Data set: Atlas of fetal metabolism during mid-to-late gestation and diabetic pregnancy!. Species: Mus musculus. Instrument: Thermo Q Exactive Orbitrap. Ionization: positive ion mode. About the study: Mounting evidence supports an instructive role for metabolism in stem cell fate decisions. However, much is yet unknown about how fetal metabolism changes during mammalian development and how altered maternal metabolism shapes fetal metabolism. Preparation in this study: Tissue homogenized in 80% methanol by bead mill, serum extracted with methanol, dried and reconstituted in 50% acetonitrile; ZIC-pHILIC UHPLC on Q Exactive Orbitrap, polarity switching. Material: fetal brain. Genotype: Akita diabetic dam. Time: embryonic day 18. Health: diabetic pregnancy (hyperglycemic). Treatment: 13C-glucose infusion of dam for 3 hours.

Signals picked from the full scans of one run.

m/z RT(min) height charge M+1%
275.159 4.53 3.6e4 - -
204.078 4.53 3.2e4 - -
601.332 4.53 3.0e4 - -
221.092 4.53 2.9e4 - -
197.113 4.53 2.9e4 - -
86.076 4.53 2.5e4 - -
268.022 4.53 2.3e4 - -
268.254 4.53 2.2e4 - -
299.171 4.53 2.0e4 - -
86.088 4.53 2.0e4 - -
132.122 4.58 1.5e5 - -
85.028 4.58 9.7e4 - -
204.164 4.58 7.5e4 - -
514.311 4.58 6.5e4 - -
420.179 4.58 5.5e4 - -
136.076 4.58 4.4e4 - -
168.077 4.58 3.9e4 - -
144.147 4.58 3.5e4 - -
373.163 4.58 3.3e4 - -
364.136 4.58 2.7e4 - -
268.189 4.58 2.5e4 - -
387.152 4.58 2.3e4 - -
307.093 4.58 2.1e4 - -
174.055 4.58 1.8e4 - -
165.086 4.63 9.1e4 - -
204.136 4.63 8.9e4 - -
206.096 4.63 6.6e4 - -
198.087 4.63 6.6e4 - -
166.144 4.63 6.6e4 - -
267.133 4.63 6.1e4 - -
184.058 4.63 5.6e4 - -
205.092 4.63 4.6e4 - -
122.069 4.63 4.1e4 - -
270.145 4.63 3.4e4 - -
121.107 4.63 3.3e4 - -
133.088 4.63 3.3e4 - -
121.057 4.63 3.2e4 - -
102.092 4.63 3.2e4 - -
162.098 4.63 2.7e4 - -
253.129 4.63 2.3e4 - -
206.170 4.63 1.9e4 - -
118.100 4.69 1.9e5 - -
205.121 4.69 1.1e5 - -
202.118 4.69 6.9e4 - -
244.089 4.69 5.3e4 - -
205.048 4.69 4.9e4 - -
413.140 4.69 4.7e4 - -
186.112 4.69 4.6e4 - -
121.087 4.69 2.9e4 - -
86.106 4.69 2.9e4 - -
121.037 4.69 2.7e4 - -
171.138 4.69 2.3e4 - -
350.191 4.74 1.9e5 1 26
118.081 4.74 1.6e5 - -
222.107 4.74 1.6e5 1 12
204.131 4.74 1.5e5 - -
204.084 4.74 1.0e5 - -
118.080 4.74 7.6e4 - -
145.049 4.74 6.6e4 - -
206.209 4.74 6.6e4 - -
102.067 4.74 6.4e4 - -
263.196 4.74 6.3e4 - -
204.103 4.74 5.4e4 - -
324.128 4.74 5.2e4 - -
300.120 4.74 5.1e4 - -
204.147 4.74 4.9e4 - -
334.092 4.74 4.8e4 - -
353.201 4.74 4.6e4 - -
161.092 4.74 4.4e4 - -
257.053 4.74 4.3e4 - -
455.222 4.74 4.2e4 - -
346.110 4.74 3.4e4 - -
515.314 4.74 3.0e4 - -
444.269 4.74 2.8e4 - -
201.196 4.74 2.8e4 - -
434.037 4.74 2.2e4 - -
154.084 4.74 2.1e4 - -
234.982 4.74 1.9e4 - -
505.220 4.74 1.8e4 - -
133.099 4.79 2.0e5 - -
132.113 4.79 1.0e5 - -
118.095 4.79 8.4e4 - -
164.092 4.79 6.9e4 - -
204.142 4.79 6.5e4 - -
190.082 4.79 5.1e4 - -
322.160 4.79 3.7e4 - -
405.158 4.79 3.1e4 - -
340.112 4.79 2.7e4 - -
446.069 4.79 2.4e4 - -
186.087 4.79 2.4e4 - -
345.185 4.79 2.3e4 - -
169.122 4.79 1.9e4 - -
150.112 4.79 1.7e4 - -
207.125 4.79 1.6e4 - -
400.182 4.84 1.9e5 1 18
132.081 4.84 1.3e5 - -
312.110 4.84 1.2e5 - -
118.069 4.84 1.2e5 - -
209.068 4.84 6.1e4 - -
243.086 4.84 3.5e4 - -
193.155 4.84 3.2e4 - -
302.207 4.84 2.6e4 - -
416.027 4.84 2.3e4 - -
327.166 4.84 2.1e4 - -
130.050 4.89 1.9e5 1 17
150.051 4.89 1.8e5 - -
320.181 4.89 1.3e5 - -
204.152 4.89 1.1e5 - -
150.049 4.89 7.4e4 - -
368.148 4.89 5.5e4 - -
174.112 4.89 4.1e4 - -
392.147 4.89 3.3e4 - -
332.096 4.89 2.6e4 - -
325.178 4.89 2.5e4 - -
421.199 4.89 2.0e4 - -
118.090 4.95 1.9e5 - -
211.069 4.95 1.1e5 - -
187.107 4.95 1.0e5 - -
118.104 4.95 7.2e4 - -
172.040 4.95 7.1e4 - -
102.055 4.95 6.6e4 - -
423.182 4.95 6.4e4 - -
150.085 4.95 5.2e4 - -
420.318 4.95 3.8e4 - -
471.205 4.95 2.0e4 - -
159.076 4.95 2.0e4 - -
418.138 5.00 1.9e5 1 15
307.043 5.00 1.9e5 1 13
151.055 5.00 9.9e4 - -
338.137 5.00 7.9e4 - -
118.078 5.00 6.9e4 - -
388.189 5.00 6.2e4 1 31
172.060 5.00 5.6e4 - -
194.022 5.00 5.5e4 - -
235.165 5.00 3.9e4 - -
176.139 5.00 3.6e4 - -
217.064 5.00 2.5e4 - -
236.113 5.00 2.4e4 - -
132.991 5.00 2.4e4 - -
166.053 5.00 2.3e4 - -
74.024 5.00 2.1e4 - -
171.076 5.00 2.0e4 - -
137.064 5.00 1.9e4 - -
495.159 5.00 1.8e4 - -
150.076 5.05 1.6e5 - -
205.018 5.05 1.0e5 - -
150.082 5.05 8.7e4 - -
118.092 5.05 8.5e4 - -
191.102 5.05 3.7e4 - -
184.064 5.05 3.3e4 - -
302.120 5.05 3.3e4 - -
336.192 5.05 2.6e4 - -
320.163 5.05 2.5e4 - -
89.108 5.05 2.4e4 - -
502.157 5.05 2.3e4 - -
115.076 5.05 1.3e4 - -
280.138 5.11 1.8e5 1 18
119.016 5.11 1.0e5 - -
205.065 5.11 9.9e4 - -
205.107 5.11 7.5e4 - -
118.066 5.11 7.4e4 - -
170.060 5.11 7.3e4 - -
205.087 5.11 7.0e4 - -
354.147 5.11 6.9e4 - -
375.202 5.11 6.8e4 - -
249.060 5.11 5.9e4 - -
341.135 5.11 5.9e4 - -
431.168 5.11 5.4e4 - -
136.021 5.11 4.9e4 - -
227.064 5.11 4.3e4 - -
188.043 5.11 3.8e4 - -
393.176 5.11 3.7e4 - -
227.113 5.11 3.2e4 - -
188.001 5.11 3.2e4 - -
129.066 5.11 3.1e4 - -
336.176 5.11 3.1e4 - -
354.132 5.11 2.7e4 - -
175.108 5.11 2.6e4 - -
117.057 5.11 2.5e4 - -
401.246 5.11 1.9e4 - -
142.065 5.11 1.8e4 - -
203.139 5.11 1.8e4 - -
150.011 5.16 1.9e5 - -
212.130 5.16 1.8e5 - -
144.081 5.16 1.7e5 - -
213.123 5.16 1.5e5 1 16
159.091 5.16 1.1e5 - -
118.076 5.16 1.1e5 - -
372.150 5.16 7.9e4 - -
308.160 5.16 7.6e4 - -
136.043 5.16 7.5e4 - -
218.113 5.16 7.0e4 - -
286.159 5.16 6.3e4 - -
138.072 5.16 6.3e4 - -
212.081 5.16 5.9e4 - -
138.098 5.16 5.5e4 - -
206.094 5.16 5.4e4 - -
217.118 5.16 5.2e4 - -
138.060 5.16 3.8e4 - -
212.139 5.16 3.6e4 - -
